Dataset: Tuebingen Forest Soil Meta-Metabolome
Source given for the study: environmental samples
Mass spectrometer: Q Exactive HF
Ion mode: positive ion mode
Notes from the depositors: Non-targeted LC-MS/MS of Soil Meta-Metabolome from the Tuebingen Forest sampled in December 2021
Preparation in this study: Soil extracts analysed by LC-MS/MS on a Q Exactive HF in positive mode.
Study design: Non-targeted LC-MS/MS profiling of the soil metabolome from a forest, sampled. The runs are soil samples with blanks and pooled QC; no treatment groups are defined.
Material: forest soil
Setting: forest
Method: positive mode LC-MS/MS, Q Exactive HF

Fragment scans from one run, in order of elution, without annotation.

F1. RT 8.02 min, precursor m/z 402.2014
S, >40%: [343.1647, 74.0971]
M, 10-40%: [402.2007, 344.1694, 104.0089, 299.1989]
W, <10%: [222.8296, 253.1949, 57.0707, 80.9483, 75.1003, 300.2058, 90.1243]

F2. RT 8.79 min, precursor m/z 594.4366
S, >40%: [74.0970]
M, 10-40%: [219.0530, 113.0597, 57.0705]
W, <10%: [461.7608, 303.3208, 75.1002, 133.1020, 507.8627, 555.3196, 95.0497, 175.8683, 65.9438, 246.1575]

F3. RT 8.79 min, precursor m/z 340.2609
S, >40%: [74.0970, 98.9845]
M, 10-40%: [57.0705]
W, <10%: [75.1003, 155.0470]

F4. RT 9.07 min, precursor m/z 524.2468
S, >40%: [74.0970]
M, 10-40%: [168.1382, 57.0706]
W, <10%: [151.1114, 109.1012, 211.1468, 75.1001, 60.0449, 95.0855, 89.0598, 133.1006, 135.1166, 253.1940, 93.0702, 107.0857, 81.0704, 187.1111, 395.1806]

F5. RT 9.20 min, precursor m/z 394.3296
S, >40%: [394.3288]
M, 10-40%: [74.0970]
W, <10%: [57.0705, 135.1166, 75.1002, 109.1013, 187.1119, 81.0702, 95.0858, 379.3146, 69.0703]

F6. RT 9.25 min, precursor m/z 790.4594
S, >40%: [693.4755]
M, 10-40%: [694.4798, 74.0971]
W, <10%: [695.4791, 77.0509, 303.3463, 303.3131, 397.4418, 383.1906]

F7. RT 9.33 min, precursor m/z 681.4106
S, >40%: [363.1903]
M, 10-40%: [74.0970, 364.1943]
W, <10%: [218.2071, 303.3375, 57.0705, 187.1116, 60.0450, 105.0334, 109.1014, 133.1000, 159.1172, 107.0858, 173.1317, 365.1965, 269.1881, 121.1013, 147.1158]

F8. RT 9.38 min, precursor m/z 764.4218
S, >40%: [74.0970]
M, 10-40%: [57.0705, 113.0600]
W, <10%: [75.1004, 95.0495, 71.0495]

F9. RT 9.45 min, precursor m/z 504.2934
S, >40%: [74.0970]
W, <10%: [57.0706, 477.2601, 133.1012, 81.0705, 75.1004, 107.0861, 109.1013, 93.0701, 303.3519, 303.3166, 147.1176, 121.1008]

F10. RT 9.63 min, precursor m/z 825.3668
S, >40%: [247.0938, 135.0416, 359.1462, 265.1045]
M, 10-40%: [153.0520, 377.1573, 471.1977, 360.1492, 248.0970]
W, <10%: [74.0968, 489.2064, 266.1074, 472.2015, 136.0450, 490.2141, 247.0648, 378.1612, 583.2521]

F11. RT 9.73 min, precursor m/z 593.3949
S, >40%: [74.0970, 461.2679]
M, 10-40%: [462.2714, 57.0705]
W, <10%: [133.1017, 75.1003, 463.2719, 95.0858, 121.1008, 109.1015, 81.0704, 173.1327, 135.1170, 419.2226, 107.0856, 159.1164, 93.0703, 191.1788]

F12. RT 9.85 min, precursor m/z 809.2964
S, >40%: [247.0939, 135.0417, 359.1461]
M, 10-40%: [471.1976, 360.1504, 248.0973, 74.0970]
W, <10%: [583.2486, 472.2017, 90.9772, 173.1322, 136.0448, 359.0972, 109.1013, 226.9518, 95.0857, 584.2527, 107.0857]

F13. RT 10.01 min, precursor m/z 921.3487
S, >40%: [247.0939, 135.0417, 359.1461]
M, 10-40%: [471.1980, 360.1493, 248.0972, 487.2848, 583.2513]
W, <10%: [457.2709, 472.2021, 459.2899, 473.3013, 133.1013, 136.0450, 695.3024, 501.2983, 173.1322, 109.1015]

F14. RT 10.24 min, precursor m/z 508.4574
S, >40%: [74.0970]
M, 10-40%: [132.1020, 90.9771, 57.0706]
W, <10%: [89.0603, 158.9643, 217.0575, 71.0861, 75.1003, 133.0862, 187.1119, 133.1040, 81.0704, 217.0309]

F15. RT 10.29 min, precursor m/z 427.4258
S, >40%: [90.9771, 158.9640]
M, 10-40%: [74.0970, 226.9515]
W, <10%: [57.0705, 95.0857, 135.1170, 69.0703, 109.1013, 81.0702, 75.1002, 191.1787]

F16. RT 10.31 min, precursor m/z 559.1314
S, >40%: [74.0970]
M, 10-40%: [57.0706]
W, <10%: [90.9770, 75.1002, 93.0704, 191.1792, 109.1014, 135.1168, 81.0705, 158.9641, 303.3391, 121.1014, 95.0861, 107.0858, 82.9455, 218.9196, 123.1170, 133.1016]

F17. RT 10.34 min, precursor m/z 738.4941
S, >40%: [74.0970, 347.1826]
M, 10-40%: [57.0705, 348.1870]
W, <10%: [187.1118, 317.1720, 269.1902, 217.1702, 191.1778, 129.9878, 236.1497, 109.1015, 173.1328, 265.9622, 95.0858, 226.9513, 135.1169, 75.1002]

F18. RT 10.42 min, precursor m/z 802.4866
S, >40%: [74.0970]
M, 10-40%: [315.1953, 187.1118, 57.0706]
W, <10%: [316.1984, 415.2087, 397.1974, 75.1002, 188.1157]

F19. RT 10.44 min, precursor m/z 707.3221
S, >40%: [74.0970]
M, 10-40%: [593.2518, 707.3154, 57.0706]
W, <10%: [479.1830, 365.1929, 594.2520, 75.1003, 479.2599, 187.1114, 135.1166, 95.0861, 480.1873]

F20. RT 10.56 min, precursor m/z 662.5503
S, >40%: [74.0970, 191.1793]
M, 10-40%: [289.2521, 57.0705]
W, <10%: [192.1827, 290.2562, 75.1003, 95.0860, 109.1017]

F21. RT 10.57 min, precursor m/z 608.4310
S, >40%: [74.0970]
M, 10-40%: [191.1795, 282.2791, 57.0706]
W, <10%: [299.3061, 281.2953, 109.1015, 192.1821, 75.1002, 135.1165, 95.0857, 121.1011, 107.0858]

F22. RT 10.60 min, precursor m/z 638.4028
S, >40%: [74.0970]
M, 10-40%: [57.0705, 89.0602]
W, <10%: [156.9542, 244.0233, 69.0706, 133.0864, 75.1002, 95.0860, 191.1800, 209.0765, 71.0862, 97.1016, 153.0138, 81.0704, 111.1173, 83.0861, 226.0126]

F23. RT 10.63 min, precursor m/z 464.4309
S, >40%: [74.0970]
M, 10-40%: [57.0706]
W, <10%: [89.0603, 133.0860, 75.1003]

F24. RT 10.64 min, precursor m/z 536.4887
S, >40%: [74.0970]
M, 10-40%: [282.2786, 57.0706]
W, <10%: [217.1143, 281.2952, 283.2831, 89.0602, 75.1004, 299.3044, 129.9878, 90.9771]

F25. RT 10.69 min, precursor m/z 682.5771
S, >40%: [74.0971]
M, 10-40%: [191.1795, 57.0706]
W, <10%: [73.0291, 95.0859, 109.1015, 89.0599, 121.1009, 135.1167, 75.1002, 60.0449, 192.1823, 71.0859, 289.2520, 107.0854, 85.1013]

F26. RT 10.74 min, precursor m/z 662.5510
S, >40%: [74.0970]
M, 10-40%: [57.0705, 191.1791]
W, <10%: [571.4467, 365.2471, 95.0859, 149.0961, 109.1018, 75.1004]

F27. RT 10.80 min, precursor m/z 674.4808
S, >40%: [74.0970]
M, 10-40%: [674.4760, 57.0705, 191.1798]
W, <10%: [217.9995, 524.3917, 306.2789, 129.9871, 70.0655, 90.9768, 141.0155, 95.0854, 109.1013, 303.3318, 75.1001, 472.4361, 265.9611, 480.3644]

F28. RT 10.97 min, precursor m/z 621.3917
S, >40%: [74.0970]
M, 10-40%: [621.3847, 191.1795, 57.0706]
W, <10%: [95.0858, 233.1889, 109.1011, 90.9769, 95.0493, 135.1167, 69.0704, 107.0857, 123.1169, 81.0704, 173.1323, 133.1007, 75.1003, 93.0703]

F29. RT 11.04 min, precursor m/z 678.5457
S, >40%: [74.0970]
M, 10-40%: [191.1794, 57.0706]
W, <10%: [75.1003, 95.0862, 243.2104, 135.1169, 192.1829, 109.1015, 115.0870, 69.0706, 107.0857, 121.1013, 123.1168, 55.0550, 83.0861, 81.0704, 149.1323]

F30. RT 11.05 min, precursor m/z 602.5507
S, >40%: [74.0970]
M, 10-40%: [129.9878, 191.1796, 57.0706, 90.9772]
W, <10%: [265.9629, 218.1520, 109.1012, 75.1002, 226.9508, 158.9637, 197.9757, 135.1166, 149.1325, 218.1268, 95.0858, 81.0704, 330.1270]

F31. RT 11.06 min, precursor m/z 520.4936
S, >40%: [74.0970]
M, 10-40%: [57.0706]
W, <10%: [75.1001, 89.0601, 270.3157, 71.0859, 298.3473, 303.3365]

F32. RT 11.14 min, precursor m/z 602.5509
S, >40%: [74.0970]
M, 10-40%: [129.9875, 90.9772, 265.9631]
W, <10%: [216.8788, 57.0706, 226.9508, 191.1794, 216.8524, 158.9641, 197.9750, 330.1272, 75.1002, 95.0857, 81.0703, 89.0601, 62.9825, 109.1011]

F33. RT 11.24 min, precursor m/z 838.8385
S, >40%: [74.0970, 226.9514]
M, 10-40%: [90.9771, 158.9640, 216.9481, 362.9268]
W, <10%: [191.1788, 294.9366, 303.3280, 216.9223, 75.1002, 226.9772, 430.9106, 109.1010, 95.0856, 227.9536, 159.1168, 135.1162]

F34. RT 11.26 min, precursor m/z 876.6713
S, >40%: [74.0970]
M, 10-40%: [226.9514, 265.9623, 129.9875, 158.9644, 90.9772]
W, <10%: [191.1784, 197.9746, 75.1002, 301.2147, 81.0703, 303.3263, 255.2103, 95.0857, 109.1008, 147.1168, 133.1010, 121.1009]

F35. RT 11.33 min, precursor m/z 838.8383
S, >40%: [74.0970, 226.9514]
M, 10-40%: [90.9771, 158.9642, 362.9268]
W, <10%: [294.9398, 226.9772, 303.3404, 191.1790, 430.9144, 363.9323, 265.9630, 227.9548, 95.0861, 228.9568, 75.1002, 149.1320, 129.9872]

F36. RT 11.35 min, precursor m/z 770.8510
S, >40%: [226.9515, 90.9771, 158.9641, 74.0970]
M, 10-40%: [362.9261]
W, <10%: [57.0706, 191.1791, 226.9773, 109.1019, 294.9398, 95.0859, 227.9547, 129.9873, 81.0702, 482.4972, 71.0862]

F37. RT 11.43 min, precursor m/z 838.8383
S, >40%: [74.0970, 226.9515, 158.9641]
M, 10-40%: [90.9771, 362.9261]
W, <10%: [191.1790, 75.1004, 430.9114, 95.0858, 294.9390, 226.9773, 227.9555, 265.9619, 135.1162, 129.9870]

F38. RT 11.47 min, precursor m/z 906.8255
S, >40%: [226.9515, 158.9640, 90.9772]
M, 10-40%: [74.0971, 362.9275]
W, <10%: [430.9149, 294.9399, 227.9538, 303.3199, 191.1802, 226.9775, 107.0858, 265.9609, 129.9876, 123.1172, 121.1011, 109.1012, 129.0738]

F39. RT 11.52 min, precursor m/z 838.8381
S, >40%: [226.9513, 74.0970, 158.9640, 90.9771]
M, 10-40%: [362.9257]
W, <10%: [430.9106, 191.1787, 227.9539, 303.3405, 294.9389, 75.1001, 95.0857, 159.9677, 135.1161, 265.9614, 129.9879]

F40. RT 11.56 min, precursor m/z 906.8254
S, >40%: [226.9514, 158.9641, 90.9771]
M, 10-40%: [74.0970, 362.9260]
W, <10%: [430.9138, 217.9803, 294.9384, 227.9536, 191.1800, 226.9775, 218.0063, 95.0860, 303.3264, 228.9552, 638.6263]

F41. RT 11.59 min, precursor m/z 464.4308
S, >40%: [74.0971]
M, 10-40%: [89.0604, 57.0706]
W, <10%: [75.1004, 133.0862, 464.4265, 188.0938, 378.7527, 95.0863, 436.7458, 109.1013]

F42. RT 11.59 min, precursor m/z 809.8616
S, >40%: [74.0970, 265.9622, 226.9513, 129.9876]
M, 10-40%: [90.9772, 158.9641, 57.0705, 219.1655, 197.9743, 191.1787]
W, <10%: [95.0859, 75.1002, 62.9824, 266.9645, 198.9580, 219.1484, 147.1164, 235.9301]

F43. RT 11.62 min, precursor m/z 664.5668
S, >40%: [74.0970]
M, 10-40%: [90.9771, 57.0705, 226.9519, 158.9641]
W, <10%: [217.7549, 191.1801, 340.3579, 311.2915, 133.1014, 111.1171, 75.1004, 303.3329, 95.0860, 69.0706, 83.0862, 88.0764]

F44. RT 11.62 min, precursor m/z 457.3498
S, >40%: [457.3528]
M, 10-40%: [74.0971]
W, <10%: [184.8877, 129.9876, 90.9769, 57.0705, 425.8835, 335.4111, 192.2011, 81.0699, 213.0073, 348.8722, 291.1456]

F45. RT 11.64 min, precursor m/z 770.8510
S, >40%: [226.9513, 90.9771, 158.9641]
M, 10-40%: [74.0969]
W, <10%: [362.9261, 227.9541, 57.0705, 294.9380, 191.1792, 129.9876, 226.9776, 95.0858]

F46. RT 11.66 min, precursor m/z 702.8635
S, >40%: [226.9514, 90.9771, 158.9641]
M, 10-40%: [74.0970]
W, <10%: [89.0602, 227.9547, 362.9269, 133.0861, 191.1800, 303.3235, 129.9877, 294.9371, 57.0706]

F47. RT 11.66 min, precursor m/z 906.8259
S, >40%: [226.9514, 158.9641, 90.9771]
M, 10-40%: [74.0970, 362.9264]
W, <10%: [430.9137, 294.9373, 227.9554, 81.0706, 129.9880, 226.9772, 265.9629, 191.1790, 226.9246]

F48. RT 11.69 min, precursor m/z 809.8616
S, >40%: [74.0970, 129.9877, 265.9617, 226.9512, 90.9771]
M, 10-40%: [158.9639, 197.9752, 57.0706]
W, <10%: [191.1789, 75.1003, 62.9825, 107.0856, 95.0858, 81.0700, 401.9372, 135.1171, 222.8586, 266.9662]

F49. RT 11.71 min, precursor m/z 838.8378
S, >40%: [226.9513, 158.9640, 90.9771, 74.0970]
M, 10-40%: [362.9257]
W, <10%: [294.9384, 430.9162, 227.9545, 59.0498, 303.3451, 191.1787, 87.0446]

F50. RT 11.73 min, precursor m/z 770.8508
S, >40%: [226.9513, 90.9771, 158.9641]
M, 10-40%: [74.0970]
W, <10%: [362.9259, 227.9545, 57.0706, 129.9874, 294.9395, 191.1790, 159.9675]

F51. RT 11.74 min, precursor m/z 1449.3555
S, >40%: [1449.3556]
M, 10-40%: [226.9509, 217.7579, 158.9643, 430.9124]
W, <10%: [362.9252, 161.0352, 498.8957, 702.8700, 303.3481, 161.1468, 359.0294, 303.3129, 566.8899, 884.2359, 226.9738, 286.0094, 1253.6344]

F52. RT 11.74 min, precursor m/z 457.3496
S, >40%: [457.3517]
M, 10-40%: [74.0971]
W, <10%: [184.8896, 90.9770, 129.9879, 80.9484, 57.0705, 65.0407, 238.0190, 86.9604, 110.0274, 119.0864]

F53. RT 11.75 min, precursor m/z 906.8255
S, >40%: [226.9513, 158.9641, 90.9771]
M, 10-40%: [362.9263, 74.0970]
W, <10%: [430.9123, 294.9380, 191.1791, 227.9566, 95.0858, 265.9618, 226.9239]

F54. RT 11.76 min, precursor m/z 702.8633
S, >40%: [226.9514, 90.9771, 158.9640]
W, <10%: [74.0970, 89.0602, 362.9252, 217.0457, 227.9551, 133.0867, 294.9392, 129.9877, 191.1798]

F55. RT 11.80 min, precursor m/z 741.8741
S, >40%: [129.9877, 265.9622, 90.9770, 74.0970, 226.9511, 158.9642]
M, 10-40%: [197.9756, 62.9824, 57.0706]
W, <10%: [191.1793, 303.3229, 60.0452, 141.0157, 198.9569, 93.0705, 305.9562, 69.0705, 586.6807]

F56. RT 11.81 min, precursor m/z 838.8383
S, >40%: [226.9514, 158.9641, 90.9771]
M, 10-40%: [74.0970, 362.9263]
W, <10%: [430.9136, 294.9382, 227.9550, 191.1792, 129.9878, 159.9672]

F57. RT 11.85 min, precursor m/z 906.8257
S, >40%: [226.9513, 158.9640, 90.9771]
M, 10-40%: [362.9255, 74.0970]
W, <10%: [430.9124, 294.9382, 227.9539, 265.9619, 191.1789]

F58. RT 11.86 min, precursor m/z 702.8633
S, >40%: [226.9514, 90.9771, 158.9641]
W, <10%: [89.0601, 74.0970, 227.9541, 362.9265, 133.0862, 294.9391, 129.9873]

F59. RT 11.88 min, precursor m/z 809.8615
S, >40%: [74.0970, 265.9621, 129.9877, 226.9515, 90.9770, 158.9641]
M, 10-40%: [197.9753, 57.0706]
W, <10%: [191.1785, 62.9825, 75.1002, 401.9369, 362.9243, 266.9651, 135.1168, 226.9279, 449.3669, 95.0857]

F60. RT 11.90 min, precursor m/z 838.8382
S, >40%: [226.9514, 158.9641, 90.9771]
M, 10-40%: [74.0970, 362.9256]
W, <10%: [294.9388, 430.9137, 227.9541, 303.3240, 129.9879, 191.1792]

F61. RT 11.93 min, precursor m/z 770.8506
S, >40%: [226.9514, 90.9771, 158.9641]
W, <10%: [362.9260, 74.0970, 294.9388, 227.9552, 57.0704, 303.3450]

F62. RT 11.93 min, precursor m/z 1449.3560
S, >40%: [1449.3577, 226.9514]
M, 10-40%: [430.9136, 158.9641]
W, <10%: [362.9246, 498.9025, 566.8905, 161.0341, 294.9403, 161.1463, 634.8784, 226.9767, 1398.2596, 299.0626, 447.6704, 191.1813, 361.0313, 161.0479]

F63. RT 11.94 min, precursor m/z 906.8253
S, >40%: [226.9513, 158.9640, 90.9770]
M, 10-40%: [362.9262, 74.0970]
W, <10%: [430.9130, 294.9386, 227.9546, 191.1791, 265.9624, 129.9880]

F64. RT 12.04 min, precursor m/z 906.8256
S, >40%: [226.9513, 158.9641, 90.9771]
M, 10-40%: [362.9261]
W, <10%: [74.0971, 430.9141, 294.9396, 227.9544]

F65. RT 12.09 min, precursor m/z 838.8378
S, >40%: [226.9514, 158.9641, 90.9772]
M, 10-40%: [362.9260, 74.0970]
W, <10%: [217.1926, 294.9392, 430.9137, 227.9555]

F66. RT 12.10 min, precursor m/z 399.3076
S, >40%: [129.9876, 399.3085]
M, 10-40%: [90.9771, 62.9824, 74.0970, 197.9755]
W, <10%: [158.9638, 85.9981, 73.0289, 265.9625, 311.2950, 89.0601, 57.0706]

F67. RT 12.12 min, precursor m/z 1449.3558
S, >40%: [1449.3583, 226.9513]
M, 10-40%: [430.9141, 158.9642, 362.9255]
W, <10%: [498.9006, 566.8930, 161.0341, 161.1453, 634.8795, 702.8619, 301.0635, 287.0048, 294.9385, 359.0290, 129.9882, 361.0242, 300.0654]

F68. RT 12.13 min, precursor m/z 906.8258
S, >40%: [226.9514, 158.9640, 90.9771]
M, 10-40%: [362.9258]
W, <10%: [74.0970, 430.9144, 294.9387, 227.9556, 129.9877]

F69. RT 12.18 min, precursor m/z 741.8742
S, >40%: [129.9876, 265.9622, 90.9772, 226.9513, 158.9639]
M, 10-40%: [74.0971, 197.9747, 217.9193, 62.9824]
W, <10%: [191.1794, 57.0706, 85.9980, 401.9352, 81.0700, 60.0450, 227.9554, 159.0054, 64.9779]

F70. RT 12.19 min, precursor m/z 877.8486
S, >40%: [226.9515, 265.9627, 129.9877, 74.0970, 90.9771, 158.9642]
M, 10-40%: [197.9754, 362.9254, 401.9361, 62.9823]
W, <10%: [191.1784, 266.9647, 303.3448, 333.9507, 95.0860, 75.1001, 469.9201, 265.9336]

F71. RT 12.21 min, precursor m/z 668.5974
S, >40%: [74.0970]
M, 10-40%: [191.1791, 60.0450, 57.0706]
W, <10%: [282.2775, 264.2672, 300.2893, 75.1001, 90.9768, 89.0601, 95.0861, 81.0702, 192.1829, 109.1009, 650.6375, 121.1012, 215.1805, 69.0703]

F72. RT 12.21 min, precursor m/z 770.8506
S, >40%: [226.9514, 90.9771, 158.9641]
M, 10-40%: [362.9263]
W, <10%: [74.0970, 227.9538, 294.9379]

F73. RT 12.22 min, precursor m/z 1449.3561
S, >40%: [1449.3580, 226.9512]
M, 10-40%: [430.9125, 158.9641, 362.9256]
W, <10%: [498.9033, 219.2603, 566.8917, 161.0339, 161.1449, 634.8766, 702.8670, 294.9378, 285.0088, 299.0629, 361.0282, 287.0079, 129.9878]

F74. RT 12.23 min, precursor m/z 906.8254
S, >40%: [226.9515, 158.9641, 90.9771]
M, 10-40%: [362.9266]
W, <10%: [74.0970, 430.9138, 216.9347, 294.9395, 227.9551]
